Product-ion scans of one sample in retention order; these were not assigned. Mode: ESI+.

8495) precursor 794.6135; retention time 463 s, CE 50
strong (>30%): 122.924 206.886
medium (5-30%): 290.847
weak (<5%): 144.832 155.946 294.169 368.034 569.559 736.539

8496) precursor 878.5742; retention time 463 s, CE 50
strong (>30%): 122.924 206.886 290.847
weak (<5%): 93.978 139.122 386.862 622.559 783.194

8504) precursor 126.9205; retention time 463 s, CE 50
strong (>30%): 40.961
medium (5-30%): 56.204 69.564 69.589 83.111

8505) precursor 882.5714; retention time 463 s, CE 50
strong (>30%): 122.925 124.923 206.886 208.884 292.844
medium (5-30%): 273.315 290.848 530.776 694.906

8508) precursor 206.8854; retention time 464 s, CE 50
strong (>30%): 122.924

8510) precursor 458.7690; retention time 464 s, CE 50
strong (>30%): 122.924
medium (5-30%): 206.886

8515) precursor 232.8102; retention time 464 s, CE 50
strong (>30%): 52.763 83.912 98.542 147.326

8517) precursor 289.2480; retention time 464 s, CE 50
strong (>30%): 102.091
medium (5-30%): 58.065 59.823 108.326 140.566 211.474

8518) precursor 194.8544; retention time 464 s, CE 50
strong (>30%): 45.033 46.578 54.702 57.743 91.528 101.385 126.816 142.105 147.620

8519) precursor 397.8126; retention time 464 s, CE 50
strong (>30%): 53.121 96.972 111.970 166.400

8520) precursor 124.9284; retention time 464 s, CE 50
strong (>30%): 40.961

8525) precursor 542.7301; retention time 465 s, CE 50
strong (>30%): 122.924 206.886
weak (<5%): 290.847

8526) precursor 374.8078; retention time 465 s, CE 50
strong (>30%): 122.924
weak (<5%): 82.691 155.750 206.887 367.599

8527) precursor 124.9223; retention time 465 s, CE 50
strong (>30%): 40.961
weak (<5%): 124.923

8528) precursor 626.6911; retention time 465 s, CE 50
strong (>30%): 122.924 206.886
medium (5-30%): 290.848
weak (<5%): 85.765 206.641

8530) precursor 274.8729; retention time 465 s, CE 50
strong (>30%): 58.055 62.609 122.925 136.254 195.530 225.203

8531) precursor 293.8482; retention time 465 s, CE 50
strong (>30%): 73.978 76.050 122.925

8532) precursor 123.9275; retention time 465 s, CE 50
strong (>30%): 40.553 50.005 94.792 114.258

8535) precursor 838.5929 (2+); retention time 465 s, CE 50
strong (>30%): 150.750 206.886 217.609 328.375 459.828 1310.712 1591.817

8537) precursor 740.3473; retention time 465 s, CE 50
strong (>30%): 740.350
medium (5-30%): 150.997 152.016 333.170 366.814 603.471 620.270 650.785 685.657

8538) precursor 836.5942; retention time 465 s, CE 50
strong (>30%): 122.924 146.134 290.848 344.935

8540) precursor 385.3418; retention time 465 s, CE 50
strong (>30%): 50.821 63.637 75.250 84.989 94.264 120.985 137.675 181.444 224.199

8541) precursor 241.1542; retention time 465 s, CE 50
strong (>30%): 52.306 60.051 67.800 70.646 94.328 107.789 141.189 145.550 147.235 170.508 203.161 241.154

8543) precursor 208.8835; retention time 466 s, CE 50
strong (>30%): 122.925 124.922
medium (5-30%): 73.948 112.965 165.863 193.865

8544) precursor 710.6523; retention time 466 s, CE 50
strong (>30%): 122.924 206.885
medium (5-30%): 290.847
weak (<5%): 88.570 146.427 214.723

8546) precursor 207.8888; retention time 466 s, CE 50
strong (>30%): 72.513 78.757 118.596 123.928 186.815 191.696 191.717

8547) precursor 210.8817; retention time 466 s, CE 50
strong (>30%): 48.932 54.070 86.999 88.108 95.982 104.053 106.140 113.123 117.134 126.920 127.005 131.000 156.064 179.862

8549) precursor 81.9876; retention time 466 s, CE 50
strong (>30%): 40.961
medium (5-30%): 46.336 60.876 62.551

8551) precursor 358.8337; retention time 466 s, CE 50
strong (>30%): 66.982 71.381 177.016 180.038

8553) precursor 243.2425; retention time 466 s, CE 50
strong (>30%): 53.303 61.380 64.489 64.640 69.288 72.754 93.037 102.092

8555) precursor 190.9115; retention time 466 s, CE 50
strong (>30%): 60.631 61.533 69.361 95.836 151.280

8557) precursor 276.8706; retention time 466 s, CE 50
strong (>30%): 65.650 90.780 105.054 145.934 155.238 181.242

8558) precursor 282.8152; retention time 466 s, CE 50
strong (>30%): 51.646 69.107 72.536 75.576 79.433 104.060 114.892 184.251

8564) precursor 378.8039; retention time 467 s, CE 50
strong (>30%): 134.008 184.934 198.163 221.147 221.772

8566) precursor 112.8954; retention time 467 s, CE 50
strong (>30%): 56.049 70.065 94.896 96.081 112.896

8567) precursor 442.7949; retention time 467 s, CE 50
strong (>30%): 50.113 53.145 73.977 106.515 122.925 211.951

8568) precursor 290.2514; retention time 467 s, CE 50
strong (>30%): 122.924
weak (<5%): 83.893 102.091 103.095 231.822 240.949

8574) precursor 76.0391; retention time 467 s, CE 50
strong (>30%): 64.109 68.993

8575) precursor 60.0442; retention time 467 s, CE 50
strong (>30%): 43.018 60.044
weak (<5%): 42.034

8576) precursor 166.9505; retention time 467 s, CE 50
strong (>30%): 47.694 56.471 58.508 106.377 121.084 124.557

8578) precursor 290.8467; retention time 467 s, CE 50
strong (>30%): 122.924

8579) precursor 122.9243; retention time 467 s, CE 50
strong (>30%): 76.094 122.924
medium (5-30%): 41.743 84.229

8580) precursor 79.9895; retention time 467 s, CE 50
strong (>30%): 48.907 49.659 51.002 56.660

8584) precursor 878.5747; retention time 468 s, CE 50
strong (>30%): 122.924 206.886 290.847
weak (<5%): 107.035 702.337

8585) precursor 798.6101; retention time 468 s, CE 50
strong (>30%): 122.925 124.922
medium (5-30%): 206.885 267.094

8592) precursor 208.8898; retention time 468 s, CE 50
strong (>30%): 122.924 124.922
medium (5-30%): 50.117 52.101 63.597

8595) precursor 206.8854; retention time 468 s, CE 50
strong (>30%): 122.924
weak (<5%): 49.601 50.002 54.803 63.696 85.251 120.369 125.831

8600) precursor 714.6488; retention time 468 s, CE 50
strong (>30%): 94.499 94.522 114.423 121.251 122.924 124.922 178.911 368.533

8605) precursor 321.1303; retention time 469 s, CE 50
strong (>30%): 53.077 58.710 69.813 96.610 161.357

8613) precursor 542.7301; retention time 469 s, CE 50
strong (>30%): 122.924 206.886
weak (<5%): 62.863 95.494 244.821 276.545

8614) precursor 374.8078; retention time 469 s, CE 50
strong (>30%): 122.925
medium (5-30%): 124.372 135.916 183.298 221.623

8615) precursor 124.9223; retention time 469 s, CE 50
strong (>30%): 40.961
medium (5-30%): 107.060

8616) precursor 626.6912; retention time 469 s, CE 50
strong (>30%): 122.924 206.886
medium (5-30%): 244.138 266.813 284.733 290.845 425.955 472.046 483.557

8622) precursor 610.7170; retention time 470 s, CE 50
strong (>30%): 93.489 122.925 124.141 148.323 352.570

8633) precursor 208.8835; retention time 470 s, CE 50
strong (>30%): 58.826 62.414 143.806 179.154

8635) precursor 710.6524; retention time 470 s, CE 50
strong (>30%): 122.925 206.886
medium (5-30%): 101.996 294.878

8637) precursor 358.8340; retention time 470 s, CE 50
strong (>30%): 51.254 122.924 218.371 334.095

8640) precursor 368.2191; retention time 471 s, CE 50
strong (>30%): 53.533 67.349 73.222 77.702 77.708 97.488 249.093

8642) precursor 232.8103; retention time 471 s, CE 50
strong (>30%): 60.942 66.025 76.964 95.005

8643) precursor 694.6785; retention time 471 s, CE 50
strong (>30%): 102.992 116.768 122.924

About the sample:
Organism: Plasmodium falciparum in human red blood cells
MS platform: Thermo Orbitrap Exploris 240
Sample: treatment: vehicle (DMSO); time: 8 h; material: red blood cells; health: infected; strain: PfD7-GFP; chromatography: HILIC; Atlantis Premier BEH Z-HILIC (100 x 2.1mm, 1.7um)
Title: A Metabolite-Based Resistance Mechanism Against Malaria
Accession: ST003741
